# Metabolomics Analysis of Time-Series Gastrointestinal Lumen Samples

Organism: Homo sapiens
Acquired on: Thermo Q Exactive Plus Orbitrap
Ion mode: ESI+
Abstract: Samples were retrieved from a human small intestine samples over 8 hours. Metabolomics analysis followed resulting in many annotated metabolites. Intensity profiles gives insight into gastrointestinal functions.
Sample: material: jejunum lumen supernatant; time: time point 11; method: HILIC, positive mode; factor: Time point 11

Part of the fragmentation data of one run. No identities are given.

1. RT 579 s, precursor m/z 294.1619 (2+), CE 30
(55.0547 8)
(70.0654 6)
(72.0810 100)
(128.1072 6)
(173.1291 10)
(175.1195 20)
(201.1240 5)
(255.1459 4)
(272.1725 88)
(273.1752 5)
(488.2473 7)

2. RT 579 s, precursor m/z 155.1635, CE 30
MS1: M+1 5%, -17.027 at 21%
(90.1187 6)
(91.1250 11)
(137.1529 4)
(138.1369 100)
(155.1634 19)

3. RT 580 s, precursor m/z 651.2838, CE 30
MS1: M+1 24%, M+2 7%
(84.0810 26)
(130.0866 45)
(147.1132 100)

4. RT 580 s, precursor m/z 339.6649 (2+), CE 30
(70.0654 100)
(110.0716 34)
(112.0873 7)
(115.0869 4)
(136.0763 8)
(141.0666 6)
(159.0768 5)
(173.0926 34)
(187.0723 4)
(203.1033 32)
(219.0800 3)
(235.1196 33)
(239.6241 10)
(255.1100 7)
(272.1370 5)
(274.1303 13)
(288.1514 7)
(292.1767 3)
(302.1497 4)
(304.1420 4)
(322.1517 24)
(339.6656 8)
(343.1739 27)
(407.2056 6)
(478.2399 10)
(492.2581 9)
(506.2365 24)
(507.2405 4)
(607.2839 19)
(608.2875 4)

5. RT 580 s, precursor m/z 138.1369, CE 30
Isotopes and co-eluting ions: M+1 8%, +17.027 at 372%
(92.1135 1)
(138.1369 100)

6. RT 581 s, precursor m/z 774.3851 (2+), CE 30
(115.0869 10)
(130.0502 10)
(146.0928 5)
(147.0767 29)
(181.0979 4)
(198.1243 6)
(208.1086 10)
(209.0923 6)
(217.1344 5)
(226.1192 33)
(227.1023 6)
(240.0983 4)
(243.1461 8)
(244.1298 100)
(245.1310 7)
(257.1254 8)
(337.1512 17)
(354.1780 39)
(464.2258 6)
(465.2101 11)
(470.2418 5)
(482.2355 6)
(579.2896 6)
(580.2789 4)
(597.3004 10)
(708.3467 5)
(709.3332 5)
(726.3578 7)
(822.4128 5)
(823.4128 5)
(933.4595 5)
(951.4728 15)
(1079.5283 5)
(1287.6200 5)
(1304.6418 26)
(1305.6434 7)

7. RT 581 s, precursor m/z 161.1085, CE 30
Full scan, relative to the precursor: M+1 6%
(99.0857 4)
(114.0967 32)
(115.1030 100)
(161.1086 46)

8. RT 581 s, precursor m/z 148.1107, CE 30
(84.0810 27)
(85.0843 100)
(131.0901 43)

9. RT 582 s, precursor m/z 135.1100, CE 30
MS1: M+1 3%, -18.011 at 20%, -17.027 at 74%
(72.0779 100)
(117.0994 6)
(118.0834 51)

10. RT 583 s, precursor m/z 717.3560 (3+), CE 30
(198.1251 5)
(209.0925 4)
(217.1345 13)
(226.1192 35)
(227.1008 6)
(230.1145 13)
(243.1460 11)
(244.1299 100)
(245.1314 14)
(257.1253 6)
(337.1513 11)
(354.1780 49)
(355.1818 8)
(358.1735 12)
(373.1887 4)
(465.2117 5)
(488.2519 9)
(570.3064 4)
(581.2708 4)
(598.2984 20)
(599.3045 7)
(707.3478 8)
(711.3456 19)
(712.3503 6)
(726.3579 4)
(841.4220 12)
(842.4308 5)
(934.4366 4)
(938.4412 4)
(951.4691 19)
(952.4731 9)
(955.4669 15)
(956.4588 4)
(1194.5962 6)
(1195.5898 8)
(1308.6348 6)

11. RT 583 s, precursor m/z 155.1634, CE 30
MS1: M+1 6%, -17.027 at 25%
(90.1187 5)
(91.1250 10)
(110.0714 4)
(137.1529 4)
(138.1369 100)
(155.1634 19)

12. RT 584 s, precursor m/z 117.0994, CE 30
(71.0721 5)
(72.0778 100)
(99.0889 6)
(100.1121 4)
(117.0994 23)

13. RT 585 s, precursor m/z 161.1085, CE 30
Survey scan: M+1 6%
(99.0857 4)
(114.0967 33)
(115.1029 100)
(161.1085 46)

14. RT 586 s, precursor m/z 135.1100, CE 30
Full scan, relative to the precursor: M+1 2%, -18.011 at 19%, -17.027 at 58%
(72.0779 100)
(117.0993 5)
(118.0834 43)

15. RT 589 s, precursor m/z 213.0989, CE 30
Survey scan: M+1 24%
(110.0716 100)
(122.0716 7)
(138.0667 4)
(141.0008 3)
(150.0667 4)
(156.0772 39)
(167.0932 14)
(178.0615 7)
(195.0882 20)
(213.0988 42)

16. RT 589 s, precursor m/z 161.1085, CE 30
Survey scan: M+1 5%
(99.0857 5)
(100.0920 3)
(114.0967 31)
(115.1030 100)
(161.1086 43)

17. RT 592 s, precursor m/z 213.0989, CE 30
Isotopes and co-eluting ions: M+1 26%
(110.0716 100)
(122.0716 10)
(138.0664 4)
(141.0005 4)
(150.0666 5)
(156.0772 61)
(167.0932 19)
(178.0616 11)
(195.0882 29)
(213.0989 50)

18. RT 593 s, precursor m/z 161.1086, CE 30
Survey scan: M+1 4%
(99.0858 4)
(100.0919 3)
(114.0967 31)
(115.1029 100)
(161.1086 45)

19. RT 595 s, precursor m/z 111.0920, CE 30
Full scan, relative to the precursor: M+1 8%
(70.0653 24)
(111.0919 100)

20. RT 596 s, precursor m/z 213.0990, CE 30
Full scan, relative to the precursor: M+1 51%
(70.0653 3)
(110.0716 100)
(122.0716 4)
(138.0667 5)
(141.0008 8)
(156.0772 27)
(158.0276 5)
(167.0933 8)
(178.0617 5)
(195.0882 18)
(213.0989 39)

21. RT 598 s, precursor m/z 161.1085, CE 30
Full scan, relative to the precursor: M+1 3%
(96.0527 4)
(114.0967 34)
(115.1029 100)
(161.1086 41)

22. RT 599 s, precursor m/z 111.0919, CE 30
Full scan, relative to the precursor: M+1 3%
(70.0653 22)
(111.0919 100)

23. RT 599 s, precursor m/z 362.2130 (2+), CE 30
(56.0498 10)
(70.0653 10)
(74.0602 84)
(84.0446 22)
(84.0810 78)
(86.0966 8)
(101.0712 8)
(101.1077 11)
(110.0716 28)
(119.0819 54)
(129.1025 100)
(133.0606 10)
(151.0872 4)
(156.0773 54)
(195.0768 15)
(196.1453 4)
(212.1034 5)
(212.1396 5)
(217.0831 5)
(230.1142 35)
(230.1507 13)
(234.1092 15)
(235.1196 38)
(253.1302 70)
(302.6830 8)
(303.1749 12)
(311.6881 5)
(323.1738 5)
(335.6881 14)
(344.1939 7)
(345.1778 10)
(353.2069 7)
(381.2243 9)
(494.3098 28)
(495.3159 6)
(605.3390 5)

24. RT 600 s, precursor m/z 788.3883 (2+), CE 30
(110.0715 4)
(115.0871 6)
(126.0550 5)
(127.0866 4)
(155.0819 3)
(167.1183 2)
(186.0876 3)
(187.0716 2)
(195.1138 4)
(198.1244 4)
(204.0987 2)
(226.1191 11)
(266.1151 3)
(283.1418 5)
(301.1515 11)
(323.1726 4)
(380.1958 3)
(398.2042 24)
(399.2083 2)
(495.2572 11)
(592.3105 29)
(593.3166 3)
(605.2888 2)
(647.3234 3)
(674.3397 2)
(675.8371 4)
(676.3350 2)
(702.3329 5)
(759.3457 3)
(779.8763 3)
(788.3895 100)
(843.4080 2)
(984.4673 14)
(985.4639 3)
(1196.5942 3)
(1350.6594 3)

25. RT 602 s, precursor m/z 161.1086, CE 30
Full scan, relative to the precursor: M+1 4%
(96.0528 4)
(99.0856 4)
(114.0967 31)
(115.1029 100)
(161.1086 43)

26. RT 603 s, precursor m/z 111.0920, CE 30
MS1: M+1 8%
(70.0653 22)
(111.0919 100)

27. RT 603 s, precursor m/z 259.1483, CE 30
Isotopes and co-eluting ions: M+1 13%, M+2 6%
(70.0654 100)
(84.0446 92)
(181.7990 47)
(202.9418 57)
(211.0728 57)
(241.0842 68)

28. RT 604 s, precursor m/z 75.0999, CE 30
(75.0999 100)

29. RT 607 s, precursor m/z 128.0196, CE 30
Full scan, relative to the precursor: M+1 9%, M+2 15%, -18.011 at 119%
(56.6228 37)
(60.4462 40)
(70.2218 40)
(82.0653 53)
(103.9140 46)
(118.0349 100)

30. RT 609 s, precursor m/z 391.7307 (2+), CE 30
(57.0703 1)
(70.0654 12)
(71.0855 1)
(84.0807 1)
(87.0557 4)
(88.0394 3)
(97.9286 1)
(97.9348 1)
(102.0556 3)
(112.0872 1)
(116.0708 3)
(149.0240 8)
(157.0607 1)
(181.0616 1)
(199.0715 3)
(216.0982 4)
(221.6614 2)
(226.0834 1)
(244.0930 1)
(261.6732 2)
(270.1876 15)
(270.6888 2)
(285.2294 1)
(320.2040 1)
(334.1982 3)
(334.6944 1)
(339.7007 1)
(343.2030 6)
(343.7048 1)
(382.2810 1)
(382.7256 1)
(383.2158 6)
(383.7149 2)
(391.7306 100)
(425.2887 1)
(522.3425 6)
